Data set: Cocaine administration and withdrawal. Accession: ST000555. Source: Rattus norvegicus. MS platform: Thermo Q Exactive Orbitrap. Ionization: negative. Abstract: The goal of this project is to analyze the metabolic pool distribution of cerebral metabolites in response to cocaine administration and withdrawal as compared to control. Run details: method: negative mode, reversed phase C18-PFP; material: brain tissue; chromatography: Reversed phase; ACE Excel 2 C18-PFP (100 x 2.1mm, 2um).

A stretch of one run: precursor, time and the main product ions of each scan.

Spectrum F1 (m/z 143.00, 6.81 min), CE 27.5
strong (>30%): 143.06
medium (5-30%): 125.03 98.93
weak (<5%): 114.06 96.99

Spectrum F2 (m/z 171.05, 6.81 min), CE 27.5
strong (>30%): 171.04 126.97
medium (5-30%): 152.94 152.00
weak (<5%): 159.13 154.08 148.95 109.02 97.21 86.94 83.06 71.15 58.92

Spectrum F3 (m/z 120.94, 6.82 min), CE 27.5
strong (>30%): 120.97
weak (<5%): 77.02

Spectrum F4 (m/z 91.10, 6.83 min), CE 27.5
strong (>30%): 90.94
medium (5-30%): 70.98 58.96
weak (<5%): 88.90

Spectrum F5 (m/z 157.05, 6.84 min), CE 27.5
strong (>30%): 157.01
medium (5-30%): 139.15 113.01
weak (<5%): 129.06 113.86 112.22 110.97 101.87 98.92 71.03

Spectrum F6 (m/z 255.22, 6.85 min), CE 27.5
strong (>30%): 255.16 245.56 236.95 235.99
medium (5-30%): 246.87 242.61 237.92 234.07 232.91 211.14 210.17 208.91 199.12 169.19

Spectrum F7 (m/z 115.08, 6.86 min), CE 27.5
strong (>30%): 114.90
weak (<5%): 97.05 71.06

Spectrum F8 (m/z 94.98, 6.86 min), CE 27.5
strong (>30%): 94.88
medium (5-30%): 93.94

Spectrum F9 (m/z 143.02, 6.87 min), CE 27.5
strong (>30%): 143.01
weak (<5%): 125.00 115.02 114.02 101.05 99.00 98.10 97.00 82.93 71.06

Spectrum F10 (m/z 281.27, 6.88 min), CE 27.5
strong (>30%): 272.03 263.06 261.99 259.11 236.93
medium (5-30%): 272.90 271.00 268.72 264.05 252.87 249.24 204.83 180.04 166.87

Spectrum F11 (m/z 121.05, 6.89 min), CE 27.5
strong (>30%): 120.96
weak (<5%): 77.01

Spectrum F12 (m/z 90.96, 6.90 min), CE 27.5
strong (>30%): 90.93
medium (5-30%): 70.92 58.90
weak (<5%): 88.91

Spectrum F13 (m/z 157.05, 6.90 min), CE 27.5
strong (>30%): 157.12
weak (<5%): 138.99 137.85 134.19 129.09 127.04 112.90 101.03 95.02

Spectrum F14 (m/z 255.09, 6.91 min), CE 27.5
strong (>30%): 255.14 245.55 236.86
medium (5-30%): 246.32 237.87 235.70 233.27 231.84 211.17
weak (<5%): 226.97 154.16

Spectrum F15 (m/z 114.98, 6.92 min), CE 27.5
strong (>30%): 114.96
weak (<5%): 96.97 70.96 69.92 58.99

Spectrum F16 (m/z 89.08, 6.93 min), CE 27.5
strong (>30%): 88.91
medium (5-30%): 87.92

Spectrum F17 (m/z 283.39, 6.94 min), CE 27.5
strong (>30%): 283.02 273.95 266.88 265.16 260.75 256.97 240.15 238.92
medium (5-30%): 271.19 265.87 241.02 223.36 221.19 211.15

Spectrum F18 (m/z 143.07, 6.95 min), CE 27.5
strong (>30%): 143.05
medium (5-30%): 125.00 99.04
weak (<5%): 97.90 96.92

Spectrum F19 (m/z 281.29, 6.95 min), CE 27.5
strong (>30%): 280.99 272.92 272.03 271.34 262.76 259.96 258.17 237.98 236.83 235.05
medium (5-30%): 269.05 267.67 258.94 252.36

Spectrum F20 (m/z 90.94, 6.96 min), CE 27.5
strong (>30%): 90.98
medium (5-30%): 70.89
weak (<5%): 89.12 74.94 58.84

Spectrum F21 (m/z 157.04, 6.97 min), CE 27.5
strong (>30%): 157.04
medium (5-30%): 113.02
weak (<5%): 147.95 139.88 139.12 138.10 129.21 110.98 71.05

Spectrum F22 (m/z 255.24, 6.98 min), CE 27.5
strong (>30%): 236.86
medium (5-30%): 255.45 246.46 245.51 237.75 232.14 210.99 144.82
weak (<5%): 234.05 192.87 181.07 167.00

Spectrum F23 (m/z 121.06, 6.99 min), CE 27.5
strong (>30%): 120.92
weak (<5%): 92.93 77.00

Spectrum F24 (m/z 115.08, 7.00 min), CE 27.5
strong (>30%): 114.96
weak (<5%): 96.63 85.90 70.89

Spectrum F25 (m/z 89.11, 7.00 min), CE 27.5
strong (>30%): 88.93
medium (5-30%): 87.96

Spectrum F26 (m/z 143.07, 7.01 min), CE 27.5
strong (>30%): 142.96
weak (<5%): 125.12 124.09 115.05 113.98 112.08 99.13 98.17 97.04

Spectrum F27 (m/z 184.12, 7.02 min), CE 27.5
strong (>30%): 165.00 140.98 139.09 109.12 89.01
medium (5-30%): 174.90 167.11 166.00 140.07 125.04 121.21 100.89 96.16 56.88

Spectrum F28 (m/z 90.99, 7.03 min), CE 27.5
strong (>30%): 90.93
medium (5-30%): 70.98
weak (<5%): 88.92 58.99

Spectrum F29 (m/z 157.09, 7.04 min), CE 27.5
strong (>30%): 156.99
weak (<5%): 139.18 138.44 129.06 128.19 112.97 99.00 95.87 95.02

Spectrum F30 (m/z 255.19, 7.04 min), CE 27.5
strong (>30%): 255.11 246.08 236.80
medium (5-30%): 247.00 242.42 241.78 235.95 234.03 231.90 212.12 211.23 179.86 113.97
weak (<5%): 154.72

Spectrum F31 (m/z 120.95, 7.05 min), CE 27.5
strong (>30%): 120.87
weak (<5%): 77.03

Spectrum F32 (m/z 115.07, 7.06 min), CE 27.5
strong (>30%): 115.02
weak (<5%): 96.90 70.77

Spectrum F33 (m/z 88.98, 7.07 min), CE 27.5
strong (>30%): 89.01
medium (5-30%): 88.04

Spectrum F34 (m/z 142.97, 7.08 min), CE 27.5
strong (>30%): 143.10
medium (5-30%): 99.10
weak (<5%): 125.16 124.38 111.01 97.19

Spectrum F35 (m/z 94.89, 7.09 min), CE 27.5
strong (>30%): 94.91
weak (<5%): 76.73

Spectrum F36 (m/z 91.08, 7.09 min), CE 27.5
strong (>30%): 90.99
medium (5-30%): 70.92
weak (<5%): 88.96 59.04

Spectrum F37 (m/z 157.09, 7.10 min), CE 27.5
strong (>30%): 156.97
weak (<5%): 138.91 137.91 128.13 127.18 113.01 112.20 111.19 98.89

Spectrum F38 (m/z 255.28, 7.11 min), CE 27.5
strong (>30%): 236.99
medium (5-30%): 255.13 246.97 246.00 235.82 233.12 218.75 210.97 197.20
weak (<5%): 219.38 214.82 211.91 167.37 112.07

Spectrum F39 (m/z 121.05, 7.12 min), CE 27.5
strong (>30%): 120.88
weak (<5%): 93.03 77.01

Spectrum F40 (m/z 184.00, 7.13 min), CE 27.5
strong (>30%): 166.04 164.94 139.12 89.02
medium (5-30%): 155.10 142.77 141.14 125.21 121.11 113.27 109.00 102.16 101.10 96.72

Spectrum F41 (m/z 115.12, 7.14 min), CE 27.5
strong (>30%): 115.06
weak (<5%): 97.04 71.05

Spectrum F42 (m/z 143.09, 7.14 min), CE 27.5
strong (>30%): 143.00
medium (5-30%): 125.11 98.87
weak (<5%): 124.38 102.97 97.89 97.18

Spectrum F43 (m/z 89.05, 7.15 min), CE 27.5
strong (>30%): 88.95
weak (<5%): 87.91

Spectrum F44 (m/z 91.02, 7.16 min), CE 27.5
strong (>30%): 90.94
medium (5-30%): 71.00 58.93
weak (<5%): 88.85 74.99

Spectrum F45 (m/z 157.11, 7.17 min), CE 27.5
strong (>30%): 157.08
weak (<5%): 140.12 139.03 128.86 127.93 113.01 112.20 99.17

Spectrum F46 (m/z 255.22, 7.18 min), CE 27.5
strong (>30%): 255.10 246.25 237.04 235.92 210.98
medium (5-30%): 243.05 238.32 234.07 208.97 199.82 197.36 163.09 138.03 112.95

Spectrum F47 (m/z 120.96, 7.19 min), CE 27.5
strong (>30%): 120.88
weak (<5%): 101.05 76.93

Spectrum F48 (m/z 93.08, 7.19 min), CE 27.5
strong (>30%): 92.92

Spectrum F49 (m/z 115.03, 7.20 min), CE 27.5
strong (>30%): 114.95
weak (<5%): 97.05 95.97 71.19

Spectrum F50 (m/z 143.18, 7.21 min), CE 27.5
strong (>30%): 143.02
medium (5-30%): 124.90
weak (<5%): 114.06 100.11 99.02 98.01 97.18

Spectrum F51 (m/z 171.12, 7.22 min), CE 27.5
strong (>30%): 171.08
medium (5-30%): 169.55 153.92 153.05 151.91 127.00 126.16
weak (<5%): 141.08 139.01 128.09 113.02 108.99 97.04 75.00

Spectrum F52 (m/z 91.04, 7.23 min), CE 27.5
strong (>30%): 90.93
medium (5-30%): 71.01
weak (<5%): 88.92 58.96

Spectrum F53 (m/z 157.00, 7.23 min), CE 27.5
strong (>30%): 157.10
medium (5-30%): 113.16
weak (<5%): 139.08 129.91 126.96 112.41 110.95 98.96

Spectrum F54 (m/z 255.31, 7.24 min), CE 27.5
strong (>30%): 255.36 246.18 236.96 233.59
medium (5-30%): 246.88 241.14 238.00 234.28 227.06 226.39 210.92 209.18 183.07 131.15

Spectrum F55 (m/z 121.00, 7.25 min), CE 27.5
strong (>30%): 120.92
weak (<5%): 76.95

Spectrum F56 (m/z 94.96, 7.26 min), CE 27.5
strong (>30%): 94.93
medium (5-30%): 94.07

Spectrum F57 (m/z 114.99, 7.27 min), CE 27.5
strong (>30%): 115.00
weak (<5%): 96.96 86.97 71.00

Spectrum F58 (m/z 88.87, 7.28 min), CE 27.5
strong (>30%): 89.04
medium (5-30%): 88.06

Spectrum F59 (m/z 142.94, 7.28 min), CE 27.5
strong (>30%): 143.10
weak (<5%): 125.07 115.05 114.15 113.13 101.01 99.01

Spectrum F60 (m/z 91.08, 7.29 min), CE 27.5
strong (>30%): 90.92
medium (5-30%): 71.00 58.97
weak (<5%): 88.93
